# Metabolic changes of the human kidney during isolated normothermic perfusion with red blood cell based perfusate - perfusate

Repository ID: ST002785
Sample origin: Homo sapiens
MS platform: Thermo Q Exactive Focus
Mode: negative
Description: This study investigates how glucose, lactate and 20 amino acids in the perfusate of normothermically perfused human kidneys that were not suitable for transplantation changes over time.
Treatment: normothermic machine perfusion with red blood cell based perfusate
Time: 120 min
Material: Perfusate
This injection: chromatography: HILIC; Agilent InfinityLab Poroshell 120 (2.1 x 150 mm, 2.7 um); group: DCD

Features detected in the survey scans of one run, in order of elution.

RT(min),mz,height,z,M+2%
15.49,115.007,2.1e5,-,-
15.50,76.970,7.1e4,-,-
15.53,140.986,7.9e4,-,-
15.53,174.907,3.7e4,-,-
15.54,78.959,1.2e5,-,-
15.57,96.977,7.6e4,-,-
15.58,78.958,9.9e4,-,-
15.58,119.069,5.6e4,-,-
15.59,131.071,6.3e4,-,-
15.59,78.958,8.7e4,-,-
15.60,76.970,5.9e4,-,-
15.62,115.007,2.2e5,-,-
15.63,76.970,6.0e4,-,-
15.64,78.959,1.2e5,-,-
15.65,174.893,1.8e5,-,-
15.66,196.903,3.5e4,-,-
15.67,130.087,7.7e4,-,-
15.68,96.977,8.4e4,-,-
15.68,174.899,4.7e4,-,-
15.69,175.020,1.5e5,-,-
15.70,76.970,6.5e4,-,-
15.71,175.017,1.9e5,-,-
15.71,174.893,1.4e5,-,-
15.73,115.007,2.1e5,-,-
15.73,125.900,3.3e4,-,-
15.74,118.999,4.9e4,-,-
15.75,78.958,1.7e5,-,-
15.76,174.892,1.3e5,-,-
15.76,76.970,5.8e4,-,-
15.79,76.970,6.4e4,-,-
15.80,174.892,1.4e5,-,-
15.80,125.900,3.0e4,-,-
15.82,175.017,1.7e5,-,-
15.82,140.986,7.3e4,-,-
15.82,76.970,7.2e4,-,-
15.83,88.040,8.6e4,-,-
15.86,78.958,9.5e4,-,-
15.88,115.007,1.9e5,-,-
15.89,78.959,1.1e5,-,-
15.89,76.970,6.2e4,-,-
